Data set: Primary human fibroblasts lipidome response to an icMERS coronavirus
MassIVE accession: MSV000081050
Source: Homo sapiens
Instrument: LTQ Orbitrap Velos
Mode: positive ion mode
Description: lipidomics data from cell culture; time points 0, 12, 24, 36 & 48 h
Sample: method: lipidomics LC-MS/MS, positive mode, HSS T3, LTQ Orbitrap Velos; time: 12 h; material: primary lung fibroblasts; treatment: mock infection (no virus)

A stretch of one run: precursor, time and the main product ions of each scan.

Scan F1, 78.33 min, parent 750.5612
mass/charge: 184.0343; 338.4101; 339.3972; 364.2717; 390.3395; 392.4274; 576.8834; 577.6764; 578.7054; 579.8887; 595.7889; 626.6913; 692.4649; 732.6612
Rel. Int.: 31; 35; 33; 22; 23; 13; 18; 100; 47; 33; 18; 29; 15; 30

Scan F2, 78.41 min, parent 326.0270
mass/charge: 154.1815; 156.9812; 183.1677; 240.1973; 249.2654; 251.2587; 266.0815; 267.1323; 268.1391; 269.0913; 284.2231; 285.2079; 308.0455; 309.2560
Rel. Int.: 5; 4; 16; 4; 5; 20; 100; 55; 12; 4; 6; 4; 85; 32

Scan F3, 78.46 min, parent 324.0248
mass/charge: 179.0281; 222.9772; 264.0037; 264.9878
Rel. Int.: 1; 19; 44; 100

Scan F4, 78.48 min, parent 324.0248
mass/charge: 123.1253; 179.9970; 238.1538; 259.2589; 261.0598; 264.0175; 265.0508; 266.1858; 277.2611; 278.1711; 279.2991; 305.2970; 306.1916; 307.2481
Rel. Int.: 8; 7; 13; 7; 9; 100; 72; 26; 13; 6; 6; 44; 84; 45

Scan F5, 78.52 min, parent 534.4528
mass/charge: 264.2800; 296.2982; 352.2820; 399.3112; 439.3198; 474.4397; 475.4366; 476.3911; 477.2060; 490.9474; 498.6964; 499.5565; 516.4685; 517.4062
Rel. Int.: 7; 10; 8; 9; 10; 28; 26; 32; 14; 7; 9; 17; 100; 51

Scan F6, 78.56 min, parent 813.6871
mass/charge: 183.9670; 445.3137; 583.6564; 614.4352; 728.6383; 739.6530; 753.5923; 754.6577; 755.7079; 771.6888; 795.0747; 795.8336; 796.7072; 804.2775
Rel. Int.: 100; 1; 1; 1; 3; 2; 5; 9; 6; 1; 6; 27; 5; 2

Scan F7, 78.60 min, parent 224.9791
mass/charge: 83.0833; 126.1086; 137.9537; 165.1990; 167.1294; 179.0729; 180.0571; 181.9654; 183.0696; 184.0411; 189.1318; 206.2256; 207.0908; 208.0302
Rel. Int.: 3; 4; 4; 12; 12; 100; 6; 3; 10; 16; 5; 11; 48; 6

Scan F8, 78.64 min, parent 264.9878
mass/charge: 132.1385; 133.1417; 181.0244; 205.9744; 207.0035; 207.9753; 221.9932; 222.9773; 223.9785; 224.9792; 247.9727; 248.9743; 264.9872
Rel. Int.: 3; 1; 2; 1; 5; 1; 10; 100; 74; 31; 4; 1; 72

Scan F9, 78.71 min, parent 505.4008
mass/charge: 179.0508; 183.0658; 399.4578; 425.2482; 431.2202; 443.3716; 445.1179; 447.3139; 469.3769; 470.4047; 487.4803; 488.4622; 495.9184; 497.0882
Rel. Int.: 6; 6; 9; 10; 8; 6; 19; 34; 11; 13; 100; 23; 8; 10

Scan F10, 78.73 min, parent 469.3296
mass/charge: 329.2825; 407.3109; 409.2399; 410.2930; 411.2936; 431.4860; 433.4006; 437.1560; 440.4142; 450.8131; 451.5123; 452.4908; 460.3364; 460.9678
Rel. Int.: 34; 6; 44; 6; 14; 20; 7; 5; 12; 5; 56; 100; 31; 27

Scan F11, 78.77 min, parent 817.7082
mass/charge: 184.0161; 185.0240; 186.1206; 758.6711; 799.8394; 800.7790
Rel. Int.: 100; 22; 11; 4; 29; 3

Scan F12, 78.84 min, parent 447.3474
mass/charge: 83.1008; 85.0271; 99.0369; 141.0136; 148.9211; 166.9541; 287.0479; 289.0640; 307.1638; 389.1212; 429.4294; 431.1555
Rel. Int.: 1; 22; 18; 79; 6; 1; 2; 100; 36; 1; 2; 3

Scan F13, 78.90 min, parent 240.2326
mass/charge: 155.1215; 180.1090; 181.0316; 181.9695; 182.9303; 194.2025; 196.1065; 198.0805; 207.2385; 208.0506; 212.0311; 222.1938; 223.1830; 230.8346
Rel. Int.: 7; 32; 100; 76; 8; 12; 9; 8; 7; 7; 14; 38; 20; 6

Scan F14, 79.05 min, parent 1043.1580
mass/charge: 852.7132; 860.1285; 940.6956; 954.7688; 958.7952; 982.9879; 983.8873; 984.7831; 999.9175; 1007.2240; 1013.3427; 1024.9301; 1026.0156; 1027.3809
Rel. Int.: 28; 50; 46; 39; 29; 100; 66; 98; 37; 44; 39; 76; 53; 28

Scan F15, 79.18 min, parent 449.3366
mass/charge: 85.1035; 100.1286; 141.0868; 142.1077; 262.9950; 291.1921; 308.3065; 309.3656; 389.3293; 390.2856; 391.2367; 431.4855; 432.4074; 433.2199
Rel. Int.: 20; 15; 75; 65; 18; 50; 24; 22; 39; 16; 44; 100; 36; 15

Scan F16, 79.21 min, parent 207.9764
mass/charge: 151.1218; 162.0916; 166.0868; 166.1601; 190.1225; 190.1583; 191.8528; 207.9766
Rel. Int.: 1; 1; 2; 1; 2; 1; 1; 100

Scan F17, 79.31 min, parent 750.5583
mass/charge: 93.0275; 152.8327; 184.0737; 185.0006; 185.0774; 186.0785; 291.8898; 303.9532; 356.0147; 361.2779; 387.2885; 595.6553; 596.6621; 626.5832
Rel. Int.: 4; 4; 100; 4; 22; 8; 4; 4; 4; 4; 5; 17; 27; 7

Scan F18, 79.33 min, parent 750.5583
mass/charge: 184.0624; 185.0894; 361.4393; 364.3043; 387.4272; 390.3057; 392.3788; 594.9249; 595.8952; 596.7884; 609.7117; 626.7487; 627.7874; 732.7843
Rel. Int.: 19; 12; 6; 24; 12; 20; 7; 13; 81; 100; 8; 30; 7; 20

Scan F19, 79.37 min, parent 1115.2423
mass/charge: 504.0983; 551.6827; 837.9457; 838.8732; 861.9036; 912.9284; 986.4459; 1016.1597; 1025.7065; 1029.7461; 1041.1948; 1096.9275; 1098.1128; 1115.2534
Rel. Int.: 11; 11; 20; 16; 10; 10; 9; 10; 10; 14; 10; 15; 100; 68

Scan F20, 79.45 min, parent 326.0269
mass/charge: 182.0471; 247.1134; 251.2191; 263.0728; 265.1695; 266.0540; 267.0752; 268.1611; 269.2406; 279.3178; 284.1376; 290.2513; 308.3146; 309.3491
Rel. Int.: 5; 6; 4; 7; 9; 100; 42; 12; 6; 5; 10; 7; 35; 16

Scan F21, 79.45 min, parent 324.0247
mass/charge: 179.0274; 222.9773; 264.0038; 264.9879
Rel. Int.: 1; 18; 45; 100

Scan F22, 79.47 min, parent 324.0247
mass/charge: 222.1223; 223.2251; 264.0291; 265.0675; 266.0809; 267.1036; 268.2862; 278.2025; 281.3495; 282.2536; 296.2898; 305.3033; 306.2719; 307.3761
Rel. Int.: 10; 12; 96; 85; 18; 19; 11; 22; 16; 17; 16; 41; 100; 27

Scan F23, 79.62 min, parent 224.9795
mass/charge: 110.1134; 123.1182; 149.0374; 152.0933; 165.1140; 179.0021; 181.1371; 182.0901; 183.1870; 184.0479; 197.0422; 206.2433; 207.2314; 208.1988
Rel. Int.: 7; 4; 4; 5; 15; 100; 8; 6; 19; 35; 14; 9; 49; 15

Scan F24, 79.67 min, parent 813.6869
mass/charge: 183.9576; 558.4236; 631.0883; 673.5901; 689.6361; 690.2805; 691.6168; 728.9497; 753.6507; 754.6937; 755.6860; 795.7343; 796.9030; 805.6009
Rel. Int.: 100; 2; 2; 3; 2; 1; 1; 3; 5; 7; 5; 33; 1; 2

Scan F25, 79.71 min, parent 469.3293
mass/charge: 329.2140; 395.2334; 406.2776; 409.2482; 410.2618; 411.2798; 412.3551; 426.3528; 430.3054; 430.9460; 433.3915; 451.4918; 452.5059; 460.7108
Rel. Int.: 83; 11; 9; 58; 29; 29; 8; 8; 43; 24; 13; 94; 100; 48

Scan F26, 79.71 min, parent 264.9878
mass/charge: 132.1388; 133.1417; 139.9973; 181.0243; 205.9735; 207.0037; 207.9757; 221.9933; 222.9773; 223.9785; 224.9793; 247.9725; 264.9873
Rel. Int.: 1; 2; 2; 2; 1; 4; 1; 9; 100; 67; 28; 3; 65

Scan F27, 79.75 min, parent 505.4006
mass/charge: 307.2063; 316.8734; 388.1181; 411.3231; 417.3821; 428.6618; 445.4081; 447.2910; 469.5634; 470.4972; 487.4976; 488.4640; 496.5661; 497.4165
Rel. Int.: 7; 6; 7; 7; 6; 7; 18; 14; 11; 6; 100; 20; 26; 9

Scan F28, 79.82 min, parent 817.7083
mass/charge: 184.0322; 185.0650; 186.0611; 686.0952; 736.0148; 755.8263; 758.7381; 799.9026; 800.7583; 801.7565; 809.4855
Rel. Int.: 100; 19; 7; 2; 1; 2; 1; 31; 2; 1; 1

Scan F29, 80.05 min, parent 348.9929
mass/charge: 96.0734; 117.0728; 120.1222; 164.9963; 172.8591; 179.0268; 219.8585; 250.1429; 262.7946; 263.3315; 270.9780; 283.8711; 288.9836; 307.1508
Rel. Int.: 56; 64; 63; 56; 55; 98; 58; 58; 54; 63; 61; 58; 100; 50

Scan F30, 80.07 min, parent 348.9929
mass/charge: 119.1027; 120.9685; 165.0334; 245.2088; 289.1837; 290.9698; 302.2325; 303.2636; 305.2196; 307.7652; 313.3232; 328.3810; 331.3793; 332.3607
Rel. Int.: 16; 8; 12; 13; 26; 10; 9; 9; 20; 16; 22; 21; 100; 17

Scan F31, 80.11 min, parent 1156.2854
mass/charge: 723.8267; 730.5657; 1068.3750; 1071.7704; 1082.6003; 1096.1906; 1099.1010; 1113.8763; 1114.5223; 1115.4283; 1120.5273; 1126.5117; 1138.5234; 1139.5129
Rel. Int.: 14; 16; 16; 20; 20; 100; 15; 23; 20; 12; 18; 12; 26; 23

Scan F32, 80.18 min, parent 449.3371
mass/charge: 100.1033; 141.0207; 142.1654; 289.1233; 290.1784; 291.1591; 308.2739; 309.1893; 389.2018; 390.1421; 391.1645; 413.3953; 431.4354; 432.5201
Rel. Int.: 10; 28; 26; 21; 45; 35; 22; 17; 30; 15; 30; 15; 100; 37

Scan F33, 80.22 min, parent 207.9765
mass/charge: 101.9875; 154.9008; 166.0861; 166.1223; 166.1588; 190.1220; 190.1598; 207.9766
Rel. Int.: 1; 1; 2; 1; 1; 2; 2; 100

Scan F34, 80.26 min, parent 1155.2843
mass/charge: 495.8492; 757.7722; 953.8721; 991.2700; 1010.6339; 1015.1982; 1037.7048; 1108.4712; 1110.4521; 1119.7762; 1127.6213; 1137.1300; 1137.8109; 1152.2047
Rel. Int.: 66; 39; 43; 48; 33; 34; 31; 47; 41; 70; 32; 100; 33; 38

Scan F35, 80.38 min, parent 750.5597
mass/charge: 109.0812; 131.0884; 184.0738; 185.0771; 186.0786; 212.9303; 243.9738; 429.8139; 449.9283; 595.0568
Rel. Int.: 4; 4; 100; 18; 11; 4; 4; 5; 6; 4

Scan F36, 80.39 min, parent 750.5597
mass/charge: 184.0775; 361.3651; 364.3105; 387.2899; 390.4629; 626.7241; 627.7894; 665.4688; 689.9155; 692.4595; 707.8039; 719.0012; 730.3912; 732.7896
Rel. Int.: 93; 22; 42; 24; 48; 100; 21; 21; 21; 26; 23; 34; 34; 67

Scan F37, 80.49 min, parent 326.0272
mass/charge: 139.0790; 183.2197; 252.9215; 263.1183; 265.9957; 267.0428; 280.3446; 281.2952; 292.2028; 297.3658; 307.3059; 308.2791; 309.3373; 317.8693
Rel. Int.: 4; 7; 6; 4; 100; 41; 5; 5; 4; 6; 16; 47; 12; 5

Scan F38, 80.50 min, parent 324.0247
mass/charge: 179.0274; 222.9772; 264.0037; 264.9878; 282.9981
Rel. Int.: 1; 20; 44; 100; 1

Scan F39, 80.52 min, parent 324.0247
mass/charge: 129.1067; 179.1170; 180.1512; 239.2022; 263.1792; 264.0356; 264.9625; 266.0217; 267.0296; 278.2671; 282.3507; 305.3169; 306.2241; 307.2122
Rel. Int.: 14; 10; 8; 10; 10; 100; 63; 27; 10; 18; 24; 36; 65; 31

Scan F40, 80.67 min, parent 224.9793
mass/charge: 112.9737; 123.1046; 127.0404; 165.1129; 167.1112; 168.0824; 168.9149; 179.0155; 183.1020; 183.9332; 189.0687; 197.1295; 207.2404; 208.1684
Rel. Int.: 4; 6; 4; 12; 5; 5; 5; 100; 18; 15; 15; 16; 59; 9

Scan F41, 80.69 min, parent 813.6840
mass/charge: 184.0244; 185.0188; 557.6146; 629.0916; 630.7481; 689.8793; 728.4622; 729.4535; 753.6802; 754.6755; 755.6817; 756.3802; 795.7610; 796.6027
Rel. Int.: 100; 2; 3; 2; 2; 2; 6; 2; 4; 16; 5; 1; 29; 5

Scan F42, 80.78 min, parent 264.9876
mass/charge: 132.1390; 133.1418; 139.9979; 181.0246; 207.0037; 207.9758; 221.9933; 222.9773; 223.9785; 224.9793; 247.9727; 264.9874
Rel. Int.: 2; 2; 1; 2; 5; 1; 9; 100; 75; 29; 3; 74

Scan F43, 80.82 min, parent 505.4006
mass/charge: 223.2854; 237.2489; 319.2845; 335.2340; 439.4084; 445.4526; 446.2116; 447.4372; 463.3528; 466.9927; 469.4921; 487.5315; 488.4322; 497.3888
Rel. Int.: 7; 7; 10; 10; 10; 11; 14; 10; 7; 8; 16; 100; 54; 29

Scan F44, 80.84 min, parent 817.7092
mass/charge: 183.9423; 184.9766; 186.0236; 364.4090; 443.7742; 685.5091; 694.7076; 757.4965; 758.4504; 759.4637; 773.7433; 799.7639
Rel. Int.: 100; 23; 5; 1; 1; 1; 1; 5; 4; 3; 1; 32

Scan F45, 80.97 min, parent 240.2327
mass/charge: 100.1227; 137.0982; 152.0671; 179.0257; 180.1289; 181.0632; 182.0287; 185.0520; 196.1757; 198.1903; 199.1671; 205.1607; 212.2346; 223.2745
Rel. Int.: 14; 5; 6; 4; 50; 87; 100; 5; 11; 17; 24; 14; 10; 23

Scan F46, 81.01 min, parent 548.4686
mass/charge: 305.1296; 418.4085; 419.5167; 461.5320; 471.3479; 475.3848; 488.3827; 489.4570; 490.3453; 513.2639; 530.5116; 531.4954; 539.8111; 540.4810
Rel. Int.: 12; 18; 12; 15; 16; 94; 30; 27; 27; 18; 100; 73; 44; 17

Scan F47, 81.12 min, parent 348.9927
mass/charge: 136.1395; 169.1733; 177.0165; 181.1903; 195.0839; 251.2433; 263.2882; 264.1925; 273.1935; 289.1345; 290.2548; 291.0938; 331.4064; 340.2806
Rel. Int.: 10; 6; 11; 11; 11; 14; 7; 7; 18; 50; 13; 17; 100; 10

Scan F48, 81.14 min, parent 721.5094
mass/charge: 184.0446; 483.3942; 590.6301; 597.6503; 645.1514; 661.4682; 662.5712; 663.5670; 667.8083; 678.4706; 685.3180; 702.6417; 703.8100; 704.7087
Rel. Int.: 37; 12; 11; 11; 15; 13; 23; 25; 14; 10; 13; 20; 100; 30

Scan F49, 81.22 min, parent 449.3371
mass/charge: 85.0183; 99.0530; 141.0801; 142.0181; 143.0608; 289.1012; 290.1300; 291.2144; 309.2835; 389.1140; 391.1882; 403.3977; 431.4230; 432.3826
Rel. Int.: 21; 11; 47; 33; 10; 17; 52; 50; 18; 25; 45; 9; 100; 19

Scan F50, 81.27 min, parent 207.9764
mass/charge: 150.1278; 166.0863; 166.1236; 190.1225; 190.1591; 207.9764
Rel. Int.: 1; 2; 1; 3; 1; 100

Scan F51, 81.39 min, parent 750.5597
mass/charge: 183.9590; 185.0333; 361.3039; 364.2505; 387.3310; 390.3754; 392.1956; 436.7676; 479.4837; 626.6702; 663.6385; 691.5970; 732.7456; 733.5038
Rel. Int.: 100; 19; 25; 57; 62; 70; 30; 24; 25; 84; 27; 28; 57; 31

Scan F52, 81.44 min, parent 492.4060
mass/charge: 270.3001; 280.1958; 406.7087; 421.3651; 431.6882; 432.4543; 433.2908; 434.3400; 446.2612; 447.4826; 448.4949; 450.3069; 474.5795; 475.4359
Rel. Int.: 15; 11; 13; 9; 13; 27; 16; 25; 16; 100; 10; 10; 70; 28

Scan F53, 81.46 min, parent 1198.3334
mass/charge: 620.6774; 707.6718; 840.7113; 919.5327; 1028.2222; 1048.1146; 1102.6368; 1138.2233; 1152.1698; 1154.4457; 1174.3502; 1180.4116; 1181.4999; 1189.0966
Rel. Int.: 49; 45; 52; 45; 84; 47; 39; 100; 33; 74; 32; 82; 49; 36

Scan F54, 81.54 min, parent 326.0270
mass/charge: 182.0995; 183.1921; 193.2487; 251.1527; 252.1773; 265.2233; 266.0588; 267.0370; 268.1067; 283.2489; 284.1614; 294.2919; 307.3782; 309.2439
Rel. Int.: 5; 4; 4; 4; 4; 6; 100; 47; 9; 4; 4; 6; 18; 6

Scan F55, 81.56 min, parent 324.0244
mass/charge: 178.1307; 179.0116; 180.0641; 196.9892; 210.1472; 264.0023; 264.9555; 266.0649; 278.2525; 281.2574; 282.0512; 305.3109; 306.2354; 307.2351
Rel. Int.: 12; 38; 15; 14; 18; 100; 76; 31; 14; 24; 23; 78; 100; 48

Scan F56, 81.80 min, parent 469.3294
mass/charge: 329.1719; 330.2753; 337.2331; 393.3722; 395.2878; 408.4613; 409.2839; 410.1744; 411.2455; 430.3906; 450.5114; 451.4169; 452.4054; 460.7196
Rel. Int.: 62; 8; 8; 6; 14; 9; 41; 21; 24; 39; 8; 93; 100; 26

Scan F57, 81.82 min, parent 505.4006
mass/charge: 349.1248; 375.2782; 383.3082; 421.1952; 431.4086; 445.3398; 447.4005; 459.3011; 461.3777; 473.6862; 487.4868; 488.3408; 496.1176; 497.2755
Rel. Int.: 6; 12; 5; 7; 6; 23; 36; 4; 5; 7; 100; 19; 7; 22

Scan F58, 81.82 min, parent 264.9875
mass/charge: 132.1386; 133.1418; 181.0241; 206.9764; 207.0038; 221.9933; 222.9773; 223.9786; 224.9793; 241.9894; 247.9731; 264.9874
Rel. Int.: 2; 2; 2; 1; 4; 9; 100; 66; 28; 1; 3; 70

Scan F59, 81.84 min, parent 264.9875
mass/charge: 123.0666; 132.0265; 133.1704; 134.1478; 149.1359; 163.2100; 177.0676; 181.0788; 191.1974; 205.0717; 219.2020; 223.0789; 247.1993; 248.2092
Rel. Int.: 11; 81; 49; 15; 8; 9; 9; 26; 10; 28; 14; 22; 100; 11

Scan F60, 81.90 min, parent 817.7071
mass/charge: 184.0159; 184.9816; 185.9801; 645.6741; 669.7637; 685.6218; 693.6548; 701.4508; 757.8778; 758.6425; 759.7408; 774.7090; 799.7960; 800.7394
Rel. Int.: 100; 19; 8; 1; 1; 1; 1; 1; 2; 3; 1; 1; 19; 3

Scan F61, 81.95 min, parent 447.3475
mass/charge: 83.0953; 85.0323; 99.0172; 141.0386; 148.9209; 166.9602; 286.9585; 289.0612; 307.1813; 429.4188; 430.2976; 431.2130
Rel. Int.: 1; 20; 18; 78; 5; 1; 2; 100; 34; 3; 1; 3

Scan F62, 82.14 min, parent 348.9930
mass/charge: 195.1620; 249.2948; 286.2703; 287.2646; 289.2812; 290.1902; 291.2430; 293.1613; 303.1959; 305.2780; 307.1779; 330.6978; 331.3851; 332.3351
Rel. Int.: 26; 17; 20; 13; 28; 25; 19; 15; 13; 58; 17; 51; 100; 53

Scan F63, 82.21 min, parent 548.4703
mass/charge: 306.1960; 474.5114; 475.4426; 476.0696; 482.7480; 487.4038; 488.3978; 489.3135; 490.3325; 512.5388; 529.6325; 530.5451; 531.4109; 540.1876
Rel. Int.: 18; 9; 100; 13; 9; 9; 18; 40; 14; 10; 9; 63; 70; 13

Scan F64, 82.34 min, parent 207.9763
mass/charge: 105.1234; 148.1112; 156.1380; 166.0865; 189.1526; 190.1236; 207.9769
Rel. Int.: 1; 1; 1; 3; 1; 1; 100

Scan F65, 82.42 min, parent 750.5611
mass/charge: 169.9209; 173.0901; 176.1953; 181.8245; 184.0736; 185.0777; 186.0766; 327.9924; 374.0830; 450.2126; 496.4574; 499.3396; 517.7889; 626.5870
Rel. Int.: 5; 5; 5; 5; 100; 31; 8; 5; 4; 5; 4; 4; 5; 10

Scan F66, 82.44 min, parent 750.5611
mass/charge: 184.0417; 185.0563; 361.3994; 364.2923; 387.2863; 390.3129; 452.6561; 609.6297; 626.7526; 636.5316; 666.0579; 690.7328; 706.6483; 733.2885
Rel. Int.: 56; 17; 21; 34; 36; 31; 20; 17; 100; 15; 19; 29; 17; 35

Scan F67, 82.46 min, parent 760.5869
mass/charge: 183.9583; 281.1774; 295.2512; 561.4617; 577.7385; 699.8790; 700.6760; 701.6653; 703.3426; 724.6592; 741.9457; 742.8226; 743.5976; 751.1959
Rel. Int.: 100; 2; 2; 2; 2; 1; 2; 4; 2; 1; 3; 7; 7; 1

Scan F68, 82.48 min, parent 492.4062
mass/charge: 215.1066; 270.2306; 327.2910; 362.1094; 390.1357; 407.2739; 432.2446; 433.2520; 434.2561; 446.3851; 447.5115; 450.5226; 474.4423; 475.4755
Rel. Int.: 7; 26; 6; 6; 8; 6; 21; 20; 15; 11; 66; 10; 100; 62

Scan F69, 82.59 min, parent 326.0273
mass/charge: 111.1428; 137.1201; 208.2569; 225.2123; 251.1877; 266.1060; 267.1385; 268.1096; 282.2847; 284.1623; 289.9393; 307.3245; 308.2665; 309.2738
Rel. Int.: 5; 7; 6; 6; 10; 100; 34; 6; 5; 9; 15; 20; 54; 19

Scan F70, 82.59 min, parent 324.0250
mass/charge: 222.9772; 264.0036; 264.9877; 282.9987
Rel. Int.: 19; 44; 100; 1

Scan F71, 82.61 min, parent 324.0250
mass/charge: 122.9330; 178.9600; 180.1159; 239.0735; 246.2310; 264.1193; 265.0237; 265.9567; 267.1825; 288.2941; 296.3058; 305.3174; 306.2923; 307.3071
Rel. Int.: 14; 39; 11; 23; 10; 100; 47; 37; 10; 16; 16; 21; 78; 43

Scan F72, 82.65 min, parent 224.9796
mass/charge: 123.1405; 137.1442; 149.0972; 162.9559; 165.1683; 168.2066; 179.0478; 180.1106; 182.0838; 183.1777; 184.0088; 189.2303; 207.2585; 208.1881
Rel. Int.: 12; 4; 3; 4; 12; 5; 100; 6; 4; 8; 29; 9; 57; 9

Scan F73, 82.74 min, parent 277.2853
mass/charge: 111.1072; 118.0900; 132.1280; 149.1130; 175.1166; 180.1976; 203.1772; 219.0613; 221.0995; 231.1954; 234.9928; 236.1231; 247.1806; 259.2072
Rel. Int.: 4; 10; 100; 4; 5; 4; 21; 19; 12; 9; 15; 7; 4; 58

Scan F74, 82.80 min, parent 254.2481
mass/charge: 86.1046; 99.9916; 126.0150; 148.1405; 155.0635; 176.1885; 194.2043; 195.1335; 196.1582; 211.0119; 212.0798; 226.1464; 236.1106; 237.0473
Rel. Int.: 11; 11; 11; 8; 9; 10; 30; 29; 19; 11; 13; 32; 100; 65

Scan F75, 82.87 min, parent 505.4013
mass/charge: 345.2668; 361.2254; 393.3846; 417.3012; 420.4965; 429.4529; 445.3063; 447.2887; 460.3115; 469.6881; 487.5447; 488.4588; 489.4309; 496.9497
Rel. Int.: 7; 7; 9; 7; 6; 8; 23; 22; 7; 21; 100; 12; 10; 27

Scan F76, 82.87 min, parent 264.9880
mass/charge: 132.1386; 133.1418; 181.0242; 205.9740; 207.0037; 207.9748; 221.9934; 222.9774; 223.9787; 224.9794; 241.9885; 247.9727; 264.9875
Rel. Int.: 2; 2; 2; 1; 4; 1; 8; 100; 69; 28; 1; 3; 70

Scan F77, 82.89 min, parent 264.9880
mass/charge: 96.9919; 132.0827; 133.0743; 134.1241; 149.1175; 165.0832; 177.1777; 181.1238; 205.2315; 219.2369; 222.1560; 223.1364; 247.2652; 248.1121
Rel. Int.: 7; 79; 94; 15; 8; 8; 7; 21; 18; 25; 8; 14; 100; 13

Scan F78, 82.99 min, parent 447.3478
mass/charge: 83.0628; 85.0342; 99.1116; 141.0630; 149.0176; 166.9161; 286.8564; 287.9502; 289.1032; 307.1987; 387.1167; 389.2596; 429.3778; 431.2299
Rel. Int.: 2; 25; 19; 76; 7; 2; 2; 3; 100; 35; 1; 1; 4; 3

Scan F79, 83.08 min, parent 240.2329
mass/charge: 100.1355; 112.0411; 178.0363; 179.0849; 180.0361; 181.0783; 181.9145; 194.2026; 195.1422; 196.1161; 197.8828; 200.0029; 205.0262; 222.2135
Rel. Int.: 10; 7; 5; 10; 53; 100; 100; 10; 12; 6; 12; 6; 6; 29

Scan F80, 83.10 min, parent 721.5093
mass/charge: 184.0838; 407.7749; 437.2686; 524.3409; 595.6168; 643.5945; 659.5424; 661.3259; 662.4065; 663.8341; 702.9601; 703.7828; 704.8639; 705.8044
Rel. Int.: 99; 21; 28; 20; 35; 30; 27; 100; 35; 23; 56; 81; 62; 26

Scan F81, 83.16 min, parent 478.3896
mass/charge: 391.3022; 393.2476; 415.3721; 418.1305; 419.2263; 420.4234; 421.2633; 433.3719; 434.4348; 443.3565; 454.9561; 460.5135; 461.4650; 469.4352
Rel. Int.: 11; 39; 8; 21; 27; 23; 20; 21; 8; 8; 10; 100; 77; 13

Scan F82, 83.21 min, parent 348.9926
mass/charge: 86.1010; 135.0272; 179.1253; 181.2219; 233.1711; 237.1938; 251.2164; 265.0471; 289.2732; 291.2591; 307.2866; 313.2942; 331.3181; 332.2164
Rel. Int.: 10; 21; 12; 21; 24; 10; 11; 14; 17; 27; 13; 15; 100; 19

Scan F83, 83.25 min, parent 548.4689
mass/charge: 305.2020; 306.1123; 418.3039; 475.4449; 488.3166; 489.3365; 490.2974; 491.4320; 529.8368; 530.7202; 531.5899; 532.4813; 533.3240; 540.1585
Rel. Int.: 25; 25; 16; 100; 22; 45; 25; 24; 16; 81; 90; 19; 16; 96

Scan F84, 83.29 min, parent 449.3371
mass/charge: 99.0851; 140.9825; 142.1391; 289.1842; 290.2281; 291.3030; 308.2838; 309.2907; 389.4341; 391.2918; 431.3222; 432.4580; 433.2812; 440.8498
Rel. Int.: 20; 57; 49; 17; 37; 54; 16; 33; 25; 35; 100; 32; 16; 15

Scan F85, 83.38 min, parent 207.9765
mass/charge: 103.9352; 106.1409; 121.0022; 166.0867; 186.1144; 190.1231; 190.1597; 207.9766
Rel. Int.: 1; 1; 1; 2; 1; 1; 1; 100

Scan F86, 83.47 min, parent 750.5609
mass/charge: 143.1184; 146.9811; 184.0737; 185.0776; 186.0780; 218.9298; 280.0006; 371.6510; 387.2926; 433.9770; 473.2195; 492.0471; 534.8901; 626.5861
Rel. Int.: 5; 5; 100; 19; 10; 5; 5; 6; 5; 5; 6; 6; 5; 17

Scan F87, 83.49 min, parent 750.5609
mass/charge: 184.1677; 185.1118; 364.3254; 387.4408; 390.2850; 626.6785; 627.6846; 663.7723; 665.5725; 690.7190; 692.4304; 707.6440; 732.5369; 733.5480
Rel. Int.: 64; 41; 32; 40; 44; 100; 24; 20; 19; 58; 23; 26; 83; 35

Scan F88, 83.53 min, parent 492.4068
mass/charge: 270.3046; 291.2204; 301.2831; 363.3709; 408.3430; 430.3730; 431.4069; 432.1593; 433.4688; 434.2916; 435.2833; 447.4138; 474.5200; 475.4682
Rel. Int.: 24; 11; 9; 9; 11; 11; 23; 29; 16; 21; 11; 98; 100; 84

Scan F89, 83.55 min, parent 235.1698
mass/charge: 118.0842; 122.0679; 123.1388; 132.1242; 137.1597; 161.1236; 165.0645; 175.0558; 177.1026; 178.1786; 193.0555; 217.1626; 218.1090
Rel. Int.: 100; 1; 2; 3; 2; 2; 2; 5; 5; 1; 11; 16; 1

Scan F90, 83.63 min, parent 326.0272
mass/charge: 155.0383; 163.8803; 200.1940; 238.2532; 263.0473; 265.2663; 266.0406; 266.9997; 267.9279; 284.0755; 291.3377; 307.2990; 308.2365; 309.2727
Rel. Int.: 5; 5; 4; 5; 5; 6; 100; 48; 10; 10; 5; 11; 33; 25

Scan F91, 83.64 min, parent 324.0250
mass/charge: 179.0276; 222.9773; 264.0036; 264.9878; 282.9990
Rel. Int.: 2; 20; 46; 100; 2
